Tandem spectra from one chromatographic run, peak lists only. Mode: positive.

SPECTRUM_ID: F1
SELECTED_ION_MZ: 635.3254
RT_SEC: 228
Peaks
59.0625[0.043]; 163.1115[0.047]; 219.1741[0.066]; 223.0502[0.026]; 241.1932[0.022]; 256.2630[0.152]; 279.1147[0.021]; 295.1886[0.036]; 312.1889[0.031]; 312.2446[0.025]
312.3252[1.000]; 312.3698[0.034]; 413.2717[0.021]; 417.1630[0.021]; 467.1324[0.075]; 523.1990[0.152]; 579.2632[0.188]; 635.3252[0.798]

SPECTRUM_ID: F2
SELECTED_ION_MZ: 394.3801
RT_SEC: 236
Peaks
59.0628[0.410]; 149.0229[0.023]; 150.0258[0.064]; 151.0289[0.046]; 152.0311[0.024]; 195.1226[0.024]; 310.3080[0.053]; 319.2986[0.123]; 336.3254[0.212]; 341.0934[0.088]
358.3072[0.786]; 358.3717[0.020]; 381.2971[1.000]; 381.3814[0.188]; 394.3765[0.062]

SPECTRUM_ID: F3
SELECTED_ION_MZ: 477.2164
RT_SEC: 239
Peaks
156.1373[0.063]; 165.0331[0.061]; 174.1487[0.054]; 183.0415[0.094]; 228.9996[0.152]; 239.2359[0.036]; 297.2781[0.376]; 417.1561[0.068]; 430.2358[0.072]; 430.2550[0.023]
430.3025[0.021]; 430.3888[1.000]; 435.1674[0.235]; 460.2143[0.022]; 477.2146[0.102]

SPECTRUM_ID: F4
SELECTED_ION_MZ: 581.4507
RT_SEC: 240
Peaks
223.1672[0.028]; 261.2205[0.033]; 279.2314[0.726]; 297.2789[0.052]; 375.3224[0.031]; 417.1547[0.034]; 430.2454[0.027]; 430.3869[0.243]; 435.1715[0.042]; 447.3496[0.079]
477.2175[0.031]; 523.4505[0.037]; 541.4562[0.126]; 559.3575[0.093]; 559.4697[1.000]; 576.3995[0.034]; 576.4951[0.636]; 581.4508[0.619]

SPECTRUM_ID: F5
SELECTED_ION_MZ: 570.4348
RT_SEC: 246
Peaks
133.0638[0.087]; 149.0230[0.348]; 177.0905[1.000]; 191.0694[0.055]; 209.0810[0.107]; 255.2344[0.026]; 263.2376[0.021]; 371.2037[0.129]; 489.4633[0.037]; 517.4606[0.021]
535.4664[0.031]; 553.4771[0.054]; 570.4358[0.951]

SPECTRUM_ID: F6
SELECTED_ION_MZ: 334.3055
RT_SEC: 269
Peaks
279.0888[0.030]; 312.3262[0.550]; 324.3262[1.000]

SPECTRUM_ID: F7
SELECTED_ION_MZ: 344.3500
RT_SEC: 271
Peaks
135.1216[0.017]; 140.1229[0.023]; 141.1145[0.017]; 143.1236[0.035]; 149.1313[0.039]; 150.1352[0.020]; 151.1450[0.018]; 305.3104[0.033]; 321.3116[0.138]; 323.3220[0.139]
327.0692[0.035]; 327.0927[0.018]; 340.3462[0.746]; 344.3496[1.000]

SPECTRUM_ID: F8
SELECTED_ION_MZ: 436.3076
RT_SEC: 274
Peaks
71.0877[0.040]; 147.1158[0.033]; 149.0227[1.000]; 165.0321[0.035]; 167.0330[0.227]; 223.0440[0.035]; 229.0027[0.043]; 279.1152[0.061]; 279.1555[0.068]; 361.0991[0.065]
376.2963[0.036]; 391.2846[0.465]; 394.2982[0.229]; 412.3123[0.047]; 417.1586[0.732]; 419.1675[0.075]; 425.4479[0.072]; 436.3118[0.428]

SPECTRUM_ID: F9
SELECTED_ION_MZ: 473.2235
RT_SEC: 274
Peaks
147.0200[0.108]; 147.1157[0.063]; 149.0229[0.186]; 165.0308[0.127]; 167.0327[0.037]; 229.0015[0.051]; 279.1567[0.032]; 305.0308[0.041]; 361.0951[0.095]; 391.2840[0.210]
392.2829[0.024]; 394.2985[0.151]; 413.2652[0.040]; 417.1580[1.000]; 436.3083[0.278]; 436.3399[0.253]; 454.3548[0.022]; 473.2215[0.356]

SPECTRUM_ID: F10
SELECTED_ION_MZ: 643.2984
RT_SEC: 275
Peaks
147.0210[0.022]; 147.1163[0.018]; 165.0302[0.058]; 229.0011[0.025]; 305.0331[0.030]; 361.0955[0.055]; 391.2833[0.066]; 394.2980[0.041]; 413.2641[0.024]; 417.1581[0.588]
436.3114[0.067]; 436.3397[0.078]; 454.3538[0.012]; 473.2199[0.219]; 473.3419[0.014]; 496.3727[0.020]; 643.2902[1.000]

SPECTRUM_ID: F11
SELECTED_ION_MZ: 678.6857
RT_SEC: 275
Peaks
184.0727[0.365]; 338.3414[0.071]; 339.3437[0.208]; 340.3482[0.199]; 341.3515[0.080]; 643.2895[0.101]; 673.5253[1.000]; 678.6850[0.154]

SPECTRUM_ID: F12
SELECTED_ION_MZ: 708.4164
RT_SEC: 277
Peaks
88.1134[0.118]; 223.0527[0.007]; 271.2068[0.005]; 279.1157[0.008]; 335.1778[0.006]; 453.1225[0.016]; 509.1849[0.056]; 565.2484[0.030]; 621.3103[0.171]; 638.3364[0.018]
708.4152[1.000]

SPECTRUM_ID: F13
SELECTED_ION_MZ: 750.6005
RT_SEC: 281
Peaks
129.1022[0.023]; 335.1762[0.023]; 413.2662[0.230]; 433.1546[0.034]; 453.1230[0.035]; 509.1848[0.129]; 565.2487[0.076]; 621.3096[1.000]; 666.3685[0.750]; 750.5948[0.048]

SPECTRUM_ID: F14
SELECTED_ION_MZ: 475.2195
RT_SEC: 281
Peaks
57.0721[0.079]; 147.0188[0.098]; 147.1127[0.125]; 148.0204[0.055]; 148.1206[0.076]; 149.0214[0.107]; 165.0300[0.214]; 166.0343[0.089]; 167.0349[0.052]; 228.9940[0.054]
279.1174[0.056]; 335.1721[0.108]; 363.1020[0.151]; 417.1610[0.114]; 418.1605[0.286]; 419.1663[1.000]; 419.2003[0.072]; 475.2238[0.437]

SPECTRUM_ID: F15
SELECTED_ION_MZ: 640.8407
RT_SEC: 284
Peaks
223.0510[0.032]; 224.0546[0.026]; 280.1176[0.029]; 336.1804[0.030]; 337.1817[0.025]; 454.1251[0.033]; 455.1279[0.046]; 510.1875[0.090]; 511.1906[0.208]; 512.1929[0.070]
566.2507[0.035]; 567.2533[0.159]; 568.2551[0.068]; 623.3165[1.000]; 624.3194[0.517]

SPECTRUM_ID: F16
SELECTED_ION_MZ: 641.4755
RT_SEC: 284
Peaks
455.1271[0.028]; 510.1864[0.030]; 511.1900[0.107]; 512.1923[0.101]; 567.2509[0.062]; 568.2544[0.100]; 623.3150[0.169]; 624.3183[1.000]

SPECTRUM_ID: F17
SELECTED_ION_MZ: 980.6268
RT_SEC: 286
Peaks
643.2900[1.000]; 645.2953[0.235]; 659.2621[0.398]; 980.6232[0.306]

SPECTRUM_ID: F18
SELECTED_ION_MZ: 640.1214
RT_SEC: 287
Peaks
223.0521[0.031]; 279.1149[0.030]; 335.1777[0.024]; 336.1810[0.028]; 453.1227[0.039]; 454.1263[0.035]; 455.1293[0.035]; 509.1848[0.075]; 510.1895[0.129]; 511.1923[0.203]
566.2521[0.061]; 567.2551[0.197]; 621.3105[0.042]; 622.3146[0.136]; 623.3160[1.000]

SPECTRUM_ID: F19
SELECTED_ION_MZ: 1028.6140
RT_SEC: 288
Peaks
509.1859[0.038]; 565.2472[0.056]; 621.3113[1.000]; 638.3370[0.294]; 708.4163[0.200]; 722.4298[0.523]; 1028.6140[0.081]

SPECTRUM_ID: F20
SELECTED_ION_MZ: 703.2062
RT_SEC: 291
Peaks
184.0729[0.034]; 223.0524[0.048]; 279.1144[0.031]; 372.1018[0.022]; 433.1545[0.020]; 453.1219[0.072]; 509.1852[0.161]; 565.2479[0.064]; 621.3106[0.281]; 643.2924[1.000]
645.2975[0.021]; 703.2131[0.072]

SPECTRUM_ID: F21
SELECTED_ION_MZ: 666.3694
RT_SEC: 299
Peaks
335.1752[0.015]; 453.1208[0.015]; 509.1832[0.066]; 565.2461[0.052]; 621.3096[0.670]; 643.2912[0.508]; 666.3673[1.000]

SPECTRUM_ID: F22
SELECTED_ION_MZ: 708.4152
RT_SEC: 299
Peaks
88.1133[0.171]; 335.1777[0.006]; 433.1547[0.006]; 453.1198[0.008]; 509.1837[0.033]; 565.2435[0.023]; 621.3092[0.277]; 643.2888[0.036]; 666.3672[0.278]; 708.4141[1.000]

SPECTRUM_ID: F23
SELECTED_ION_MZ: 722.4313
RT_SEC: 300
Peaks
102.1282[0.079]; 621.3084[0.110]; 666.3649[0.082]; 708.4133[1.000]; 722.4272[0.458]

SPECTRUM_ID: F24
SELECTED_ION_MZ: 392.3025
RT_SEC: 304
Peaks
121.0282[0.020]; 149.0235[1.000]; 150.0260[0.153]; 167.0336[0.112]; 168.0378[0.024]; 191.0700[0.030]; 279.1591[0.055]; 354.3715[0.258]

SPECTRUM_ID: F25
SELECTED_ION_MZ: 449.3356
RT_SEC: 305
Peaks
59.0627[0.891]; 149.0236[0.205]; 150.0272[0.109]; 167.0326[0.075]; 191.0735[0.062]; 209.0764[0.074]; 279.1604[0.076]; 301.1398[0.100]; 354.3707[0.309]; 391.2822[0.194]
391.3109[0.043]; 392.2697[0.028]; 392.2882[0.170]; 413.2658[1.000]; 413.7528[0.029]; 417.3765[0.035]; 445.3653[0.126]; 449.3329[0.094]

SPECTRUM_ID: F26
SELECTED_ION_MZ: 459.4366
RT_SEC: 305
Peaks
149.0242[0.101]; 150.0276[0.060]; 167.0350[0.082]; 174.1497[0.065]; 191.0669[0.026]; 209.0800[0.058]; 279.1572[0.046]; 280.1667[0.045]; 301.1397[0.104]; 326.3118[0.090]
338.3337[0.035]; 354.3727[0.284]; 391.2849[0.161]; 392.2798[0.047]; 392.2971[0.084]; 413.2674[1.000]; 445.3700[0.068]; 449.3346[0.153]

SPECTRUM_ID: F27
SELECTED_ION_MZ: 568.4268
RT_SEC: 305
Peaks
119.0846[0.067]; 173.1524[0.040]; 174.1493[0.053]; 175.1487[0.070]; 279.1581[0.055]; 325.3060[0.043]; 326.3151[0.055]; 354.3716[0.241]; 391.2852[0.070]; 392.2849[0.098]
413.2679[1.000]; 445.3622[0.150]; 449.3383[0.108]; 459.4211[0.485]; 476.3640[0.147]; 478.3892[0.415]; 485.3586[0.864]; 568.4277[0.749]

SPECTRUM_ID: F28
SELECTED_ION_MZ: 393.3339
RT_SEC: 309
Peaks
57.0727[0.052]; 58.0769[0.045]; 71.0875[0.048]; 121.0270[0.024]; 149.0236[1.000]; 150.0272[0.993]; 151.0285[0.592]; 167.0346[0.079]; 168.0391[0.154]; 169.0379[0.067]
191.0661[0.054]; 209.0820[0.028]; 210.0817[0.034]; 211.0878[0.038]; 280.1591[0.041]; 281.1645[0.051]; 348.3258[0.036]; 393.3369[0.706]

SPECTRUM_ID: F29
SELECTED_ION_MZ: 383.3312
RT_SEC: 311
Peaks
131.0996[0.055]; 149.0229[1.000]; 173.0567[0.032]; 177.0058[0.032]; 177.0422[0.344]; 195.0150[0.285]; 195.0308[0.134]; 195.0535[0.280]; 209.0794[0.139]; 219.0567[0.525]
219.0796[0.071]; 219.0953[0.213]; 223.0947[0.054]; 237.0665[0.203]; 237.0980[0.074]; 261.1135[0.213]; 279.0963[0.822]; 383.3338[0.869]

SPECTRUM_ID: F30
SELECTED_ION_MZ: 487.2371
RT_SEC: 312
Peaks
149.0240[1.000]; 149.0444[0.063]; 167.0335[0.217]; 177.0119[0.051]; 191.0706[0.083]; 195.0166[0.092]; 219.0577[0.089]; 237.0649[0.085]; 279.0910[0.121]; 279.1072[0.118]
279.1629[0.126]; 383.3017[0.075]; 383.3312[0.384]; 391.2835[0.424]; 417.1577[0.535]; 433.3347[0.070]; 436.3423[0.532]; 487.2353[0.120]

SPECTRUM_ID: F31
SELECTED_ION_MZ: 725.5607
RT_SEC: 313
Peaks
184.0729[0.062]; 514.4584[0.332]; 638.4492[0.458]; 697.5229[1.000]; 725.5566[0.106]

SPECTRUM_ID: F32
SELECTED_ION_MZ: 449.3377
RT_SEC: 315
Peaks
59.0628[0.387]; 301.1397[0.055]; 352.3559[0.122]; 413.2652[1.000]; 449.3369[0.121]

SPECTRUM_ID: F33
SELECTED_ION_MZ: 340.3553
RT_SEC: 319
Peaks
57.0742[0.030]; 59.0655[0.015]; 340.3568[1.000]

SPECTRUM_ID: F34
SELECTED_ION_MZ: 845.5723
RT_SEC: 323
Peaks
540.4739[0.369]; 664.4657[0.446]; 723.5405[1.000]; 845.5745[0.084]

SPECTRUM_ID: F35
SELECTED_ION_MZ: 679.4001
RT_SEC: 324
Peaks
59.0622[0.095]; 119.0853[0.028]; 340.3563[0.041]; 352.3558[0.078]; 366.3754[0.032]; 415.1805[0.068]; 621.3456[1.000]; 653.4382[0.404]; 670.4648[0.157]; 679.3967[0.322]

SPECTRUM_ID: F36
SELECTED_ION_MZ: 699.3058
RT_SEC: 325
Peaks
119.0856[0.210]; 120.0894[0.058]; 184.0733[0.048]; 340.3550[0.042]; 352.3579[0.028]; 385.2951[0.067]; 415.1809[0.045]; 514.4621[0.033]; 515.4627[0.128]; 519.3669[0.070]
533.3471[0.038]; 621.3453[0.993]; 639.4565[0.173]; 653.4398[1.000]; 654.4453[0.232]; 670.4668[0.143]; 679.3643[0.037]; 679.3972[0.398]

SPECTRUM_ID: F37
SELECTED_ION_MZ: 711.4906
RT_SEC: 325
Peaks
59.0626[0.102]; 385.2935[0.017]; 515.4615[0.033]; 519.3625[0.018]; 621.3452[0.180]; 639.4555[0.048]; 640.4615[0.021]; 653.4409[0.193]; 654.4413[0.108]; 670.4687[0.031]
679.3948[0.081]; 697.5210[0.014]; 698.4988[0.629]; 699.5032[0.486]; 711.4929[1.000]

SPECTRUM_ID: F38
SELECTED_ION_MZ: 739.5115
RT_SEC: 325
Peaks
621.3434[0.080]; 639.4559[0.021]; 653.4390[0.113]; 654.4413[0.056]; 679.4006[0.048]; 680.4408[0.079]; 698.5035[0.245]; 699.5046[0.225]; 711.4922[1.000]; 739.5140[0.448]

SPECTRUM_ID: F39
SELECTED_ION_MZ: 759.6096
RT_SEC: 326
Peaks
184.0731[0.499]; 185.0764[0.020]; 621.3455[0.095]; 639.4636[0.028]; 653.4384[0.113]; 654.4433[0.066]; 679.3936[0.043]; 680.4431[0.203]; 698.5029[0.302]; 699.5079[0.254]
701.5573[0.955]; 711.4947[0.981]; 723.5351[0.023]; 724.5417[0.023]; 739.5129[1.000]

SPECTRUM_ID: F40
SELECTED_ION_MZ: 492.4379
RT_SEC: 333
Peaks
102.1287[0.143]; 149.0239[0.268]; 165.0911[0.062]; 167.0346[0.027]; 191.0698[0.026]; 209.0815[0.031]; 289.1805[0.066]; 307.1913[0.099]; 363.1762[0.046]; 419.2287[0.033]
429.3732[0.447]; 430.3739[0.023]; 447.3459[1.000]; 475.2981[0.069]; 492.4386[0.130]

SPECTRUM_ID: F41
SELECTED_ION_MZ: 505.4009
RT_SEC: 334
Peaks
59.0629[0.607]; 149.0959[0.062]; 151.1486[0.054]; 163.1117[0.079]; 165.0918[0.430]; 175.1070[0.029]; 177.0910[0.058]; 191.1069[0.141]; 203.1107[0.021]; 205.1227[0.167]
277.2860[0.048]; 429.3727[1.000]; 449.3344[0.204]; 449.3609[0.137]; 469.3256[0.935]; 469.3650[0.638]; 469.3867[0.024]

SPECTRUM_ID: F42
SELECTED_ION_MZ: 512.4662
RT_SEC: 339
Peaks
85.0305[0.055]; 133.0847[0.041]; 135.1137[0.055]; 137.0722[0.042]; 139.0739[0.014]; 139.0955[0.084]; 139.1096[0.070]; 140.1127[0.042]; 149.1361[0.043]; 177.0918[0.063]
204.1252[0.051]; 204.1366[0.102]; 366.3712[0.178]; 428.3847[0.123]; 445.3717[0.225]; 445.4070[0.050]; 512.4674[1.000]

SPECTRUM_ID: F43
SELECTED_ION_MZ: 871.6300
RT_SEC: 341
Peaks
88.1138[0.148]; 184.0726[0.206]; 711.5378[0.037]; 721.5800[0.027]; 749.5510[0.042]; 758.5651[0.145]; 774.5607[0.482]; 778.2346[0.036]; 778.5350[1.000]; 871.6259[0.673]

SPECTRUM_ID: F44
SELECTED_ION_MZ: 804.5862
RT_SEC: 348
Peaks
184.0728[0.474]; 219.1738[0.268]; 220.1771[0.272]; 221.1795[0.118]; 752.5181[0.168]; 754.5356[1.000]; 787.5338[0.091]

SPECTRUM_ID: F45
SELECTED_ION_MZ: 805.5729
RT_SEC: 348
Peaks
184.0727[1.000]; 185.0752[0.085]; 219.1734[0.343]; 220.1770[0.394]; 221.1798[0.193]; 222.1819[0.043]; 621.4758[0.042]; 745.4609[0.052]; 752.5198[0.044]; 754.5334[0.304]
787.5311[0.121]; 788.5358[0.059]; 801.9776[0.024]

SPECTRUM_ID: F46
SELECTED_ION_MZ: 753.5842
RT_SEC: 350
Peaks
146.9833[0.020]; 184.0736[0.953]; 544.4946[0.031]; 548.4768[0.023]; 570.4526[0.033]; 668.4877[0.076]; 689.5555[0.927]; 694.4481[0.078]; 697.5647[0.022]; 715.5725[0.865]
727.5714[1.000]; 753.5833[0.172]

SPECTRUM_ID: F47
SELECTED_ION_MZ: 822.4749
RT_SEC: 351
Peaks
179.1087[0.026]; 184.0732[0.071]; 219.1739[0.079]; 744.4645[0.023]; 756.5413[0.021]; 756.5608[0.032]; 780.5509[1.000]; 806.5073[0.895]; 806.5608[0.417]; 817.5490[0.179]
817.6595[0.030]; 822.4802[0.464]

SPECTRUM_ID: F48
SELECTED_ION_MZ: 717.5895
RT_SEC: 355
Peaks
124.9913[0.036]; 184.0728[1.000]; 699.5571[0.086]; 717.5830[0.917]

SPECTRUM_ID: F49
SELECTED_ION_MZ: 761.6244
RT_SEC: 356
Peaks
184.0733[0.425]; 542.4915[0.026]; 666.4830[0.049]; 703.5759[1.000]; 725.5562[0.146]; 730.5388[0.684]; 761.6257[0.151]

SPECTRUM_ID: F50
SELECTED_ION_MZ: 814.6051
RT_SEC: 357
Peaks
184.0730[0.296]; 595.4681[0.030]; 703.5751[0.162]; 719.4598[0.028]; 730.5381[0.038]; 756.5521[0.639]; 761.6241[0.021]; 778.5327[0.265]; 792.5527[1.000]; 814.6080[0.144]

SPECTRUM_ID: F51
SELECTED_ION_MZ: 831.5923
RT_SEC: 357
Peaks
184.0730[0.807]; 185.0760[0.081]; 703.5753[0.102]; 719.4552[0.021]; 730.5374[0.037]; 756.5547[1.000]; 778.5365[0.188]; 792.5534[0.687]; 814.5447[0.078]; 814.6050[0.178]
814.6866[0.021]; 828.9156[0.032]

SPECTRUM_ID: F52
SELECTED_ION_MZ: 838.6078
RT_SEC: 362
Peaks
184.0734[0.477]; 780.5540[0.259]; 806.5696[1.000]; 838.6070[0.074]

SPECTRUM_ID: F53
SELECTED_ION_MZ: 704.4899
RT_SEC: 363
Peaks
124.9996[0.031]; 184.0732[1.000]; 185.0760[0.320]; 686.5664[0.064]; 702.3195[0.048]

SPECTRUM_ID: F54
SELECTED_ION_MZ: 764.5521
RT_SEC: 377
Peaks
184.0729[0.123]; 579.5336[0.300]; 623.5028[1.000]; 705.5875[0.191]; 755.6035[0.131]

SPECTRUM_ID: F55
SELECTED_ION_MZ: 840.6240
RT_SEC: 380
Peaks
184.0723[0.089]; 579.5329[1.000]; 751.5444[0.045]; 768.5716[0.090]; 782.5673[0.471]; 840.6164[0.103]

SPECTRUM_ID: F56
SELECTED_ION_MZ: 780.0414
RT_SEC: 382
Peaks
125.0001[0.033]; 184.0731[1.000]; 185.0759[0.045]; 496.3384[0.029]; 575.5007[0.038]; 597.4839[0.079]; 721.4737[0.089]; 758.5676[0.618]; 759.5722[0.484]; 760.5754[0.233]

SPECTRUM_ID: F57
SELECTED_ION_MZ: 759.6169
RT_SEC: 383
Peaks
86.0976[0.046]; 124.9997[0.105]; 184.0727[1.000]; 184.8585[0.091]; 184.9594[0.093]; 185.0750[0.377]; 496.3386[0.034]; 497.3415[0.057]; 503.3298[0.024]; 576.5043[0.032]
757.1409[0.275]

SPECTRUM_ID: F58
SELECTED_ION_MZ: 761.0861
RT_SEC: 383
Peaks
124.9994[0.029]; 184.0729[1.000]; 185.0757[0.261]; 186.0771[0.104]; 759.5696[0.099]

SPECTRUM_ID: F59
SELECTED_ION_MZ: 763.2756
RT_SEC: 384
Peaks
184.0729[0.267]; 185.0760[0.111]; 186.0775[0.084]; 761.5778[1.000]

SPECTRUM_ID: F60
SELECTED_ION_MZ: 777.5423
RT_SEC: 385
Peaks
184.0722[0.215]; 502.3264[0.027]; 625.5125[0.067]; 758.5655[1.000]; 761.5745[0.286]; 763.5791[0.093]; 766.5703[0.406]

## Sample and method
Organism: Homo sapiens
Material: plasma
Title: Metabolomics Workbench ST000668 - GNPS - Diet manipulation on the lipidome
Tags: Metabolomics Workbench, ST000668, MS analysis
Accession: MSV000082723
